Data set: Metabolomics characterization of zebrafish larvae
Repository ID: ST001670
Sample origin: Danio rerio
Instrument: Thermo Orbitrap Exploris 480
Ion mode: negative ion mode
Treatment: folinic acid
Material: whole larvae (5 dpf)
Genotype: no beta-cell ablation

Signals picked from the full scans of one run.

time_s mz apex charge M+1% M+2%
137 281.249 2.9e6 1 18 2
137 223.028 2.5e6 - - -
137 313.112 2.1e6 1 16 5
137 374.245 1.7e6 1 20 4
137 417.250 1.2e6 1 27 -
137 297.047 8.9e5 1 24 13
137 247.044 8.8e5 - - -
137 240.058 8.5e5 1 10 -
137 283.192 7.6e5 1 16 -
137 343.170 7.6e5 1 33 -
137 437.241 7.4e5 1 22 -
137 197.118 6.6e5 - - -
137 241.056 6.2e5 - - -
138 161.914 1.1e6 - - -
139 145.963 2.6e6 1 16 -
140 117.046 6.9e6 1 7 -
141 878.497 3.1e6 1 54 -
141 253.145 1.2e6 1 15 -
143 381.192 3.0e6 1 21 3
143 129.056 2.2e6 1 7 -
143 222.081 1.5e6 1 7 4
143 143.108 1.4e6 1 7 -
143 206.082 1.3e6 1 10 -
143 213.150 1.2e6 1 14 -
144 219.031 1.7e6 1 4 4
144 233.046 1.3e6 1 5 4
144 180.067 6.7e5 1 8 -
144 880.510 1.4e6 - - -
144 151.040 6.3e5 1 10 -
145 299.096 1.2e6 1 13 -
145 242.049 1.2e6 1 10 4
145 417.228 7.3e5 1 28 -
146 127.001 6.1e5 - - -
146 228.034 5.3e6 1 11 4
148 266.107 8.4e5 1 10 -
149 214.029 7.4e5 - - -
150 117.046 3.2e7 1 7 -
150 152.037 8.2e6 1 3 -
150 153.029 4.9e6 - - -
150 183.066 1.4e6 1 10 -
150 806.497 1.5e6 1 51 -
150 85.004 7.9e5 - - -
152 151.033 1.1e8 - - -
152 103.040 2.8e6 - - -
152 197.039 2.2e6 1 9 4
152 194.039 1.8e6 - - -
152 187.010 1.3e6 1 7 30
153 300.996 4.6e6 1 10 1
153 361.187 8.1e5 1 22 -
154 115.040 1.0e6 1 6 -
154 171.103 7.0e5 - - -
154 881.518 3.1e6 1 54 -
154 855.502 1.5e6 1 52 -
156 208.065 5.5e6 - - -
156 285.080 3.1e6 1 14 5
156 239.060 2.1e6 - - -
156 264.091 2.0e6 1 11 5
156 257.006 8.9e5 - - -
156 206.049 8.6e5 1 10 -
156 223.028 8.0e5 - - -
156 857.516 7.5e5 1 43 -
156 313.079 7.0e5 1 17 11
156 262.076 6.8e5 1 8 -
156 202.546 6.7e5 2 19 -
156 290.107 6.3e5 - - -
159 347.171 6.7e5 1 18 -
160 213.063 3.5e6 1 9 -
160 216.063 1.8e6 1 10 -
160 230.078 1.0e6 1 10 -
161 93.009 1.5e6 - - -
161 196.000 1.4e6 2 13 -
162 242.176 3.7e6 1 13 1
162 80.917 2.8e6 - - -
162 78.919 2.3e6 - - -
162 271.065 1.6e6 1 11 5
162 189.004 1.3e6 1 8 -
162 180.842 9.3e5 - - -
162 268.930 6.3e5 1 8 99
163 883.533 4.4e6 1 52 -
163 834.529 4.2e6 1 52 -
163 169.850 1.2e6 - - -
163 167.852 9.5e5 - - -
163 178.844 9.0e5 - - -
163 243.160 8.6e5 1 12 -
163 222.765 8.2e5 - - -
163 224.763 6.6e5 - - -
163 283.264 5.9e6 1 20 2
163 329.190 3.5e6 1 17 4
163 181.000 1.6e6 - - -
164 195.539 8.9e5 2 16 -
165 121.030 6.5e6 1 7 -
165 194.049 6.5e5 1 6 4
166 145.963 1.8e6 - - -
166 78.919 7.7e5 - - -
167 244.029 9.5e5 1 11 -
167 228.161 9.4e5 1 13 -
167 85.004 8.8e5 - - -
168 258.044 2.3e6 1 13 5
168 243.045 1.3e6 1 8 5
168 333.156 6.3e5 1 23 -
169 285.055 1.4e7 1 12 4
169 232.058 1.2e6 1 6 -
169 836.538 7.0e5 1 33 -
169 186.052 6.7e5 - - -
169 397.187 2.4e6 1 23 3
169 258.102 2.0e6 2 27 -
169 229.058 1.4e6 1 10 -
169 238.092 1.1e6 - - -
169 188.531 9.2e5 2 19 -
169 517.211 6.3e5 1 25 -
170 460.155 1.8e6 1 25 -
170 131.071 1.5e6 1 6 -
170 315.175 1.3e6 1 14 5
170 214.145 1.3e6 1 12 -
170 185.082 6.7e5 1 12 -
170 116.929 6.1e5 - - -
171 305.161 2.4e6 1 16 -
171 251.094 1.8e6 2 27 -
171 141.019 9.2e5 - - -
171 278.061 8.4e5 1 9 -
172 885.549 1.5e6 1 54 17
172 530.789 7.6e5 - - -
173 185.009 5.8e6 1 8 2
173 358.017 5.4e6 1 12 8
173 178.066 1.4e6 - - -
173 626.346 1.2e6 1 35 10
173 244.086 1.1e6 2 26 -
173 619.289 9.7e5 1 33 11
173 552.273 9.1e5 1 30 -
173 188.083 8.5e5 1 12 -
173 301.159 8.2e5 1 16 -
173 282.946 7.5e5 1 8 110
173 609.331 4.1e6 1 34 9
173 617.273 3.2e6 1 29 -
173 524.278 1.9e6 1 27 5
173 612.330 1.6e6 1 39 12
173 343.072 1.4e6 1 23 -
173 331.072 1.3e6 1 14 -
173 583.315 8.5e5 1 31 -
173 237.079 6.8e5 2 20 -
175 218.068 1.3e6 1 12 -
175 369.130 1.6e6 1 18 3
176 178.051 1.3e7 1 10 1
177 85.004 9.9e5 - - -
182 116.929 9.7e5 - - -
182 90.019 8.4e5 - - -
183 85.004 9.2e5 - - -
183 293.078 8.8e5 1 16 -
185 116.929 7.2e5 - - -
186 90.019 9.2e5 - - -
188 85.004 1.0e6 1 3 -
191 85.004 8.6e5 - - -
191 90.019 7.5e5 - - -
195 116.929 9.1e5 - - -
195 117.056 6.7e5 - - -
199 103.040 3.0e6 - - -
199 136.040 7.8e5 - - -
199 117.056 6.4e5 - - -
199 94.981 6.2e5 - - -
203 185.028 3.6e6 1 7 -
203 217.035 2.5e6 1 7 2
203 85.004 9.9e5 - - -
203 172.958 9.3e5 - - -
203 85.030 6.9e5 1 5 -
203 117.056 6.4e5 - - -
206 93.009 1.5e6 - - -
207 117.056 6.9e5 1 6 -
213 238.996 3.7e6 1 8 30
213 253.012 3.5e6 1 9 31
213 271.023 1.8e6 1 9 31
213 254.991 1.3e6 1 7 30
213 191.020 6.3e5 1 8 -
215 602.302 8.5e5 - - -
216 134.895 4.2e6 - - -
216 136.892 1.4e6 - - -
216 99.009 9.4e5 1 5 -
216 92.928 6.9e5 - - -
224 220.084 7.6e6 1 10 -
224 556.318 1.8e6 1 29 -
224 558.334 1.8e6 1 30 36
224 256.061 1.3e6 - - -
224 362.101 8.2e5 - - -
228 530.302 5.9e6 1 28 34
228 181.051 1.4e6 1 10 -
229 93.009 8.5e5 - - -
232 85.004 1.1e6 - - -
233 886.515 7.6e5 1 55 42
236 252.088 7.4e6 1 13 -
236 480.310 4.5e6 1 24 5
236 340.104 4.4e6 - - -
236 218.068 1.9e6 - - -
236 203.020 1.8e6 1 8 1
236 292.069 1.5e6 - - -
236 175.025 9.8e5 1 7 -
236 293.079 9.2e5 1 16 -
236 374.222 7.5e5 1 18 -
236 99.009 7.4e5 - - -
236 376.081 6.2e5 1 23 36
237 288.065 8.1e5 1 15 33
237 124.991 7.8e5 - - -
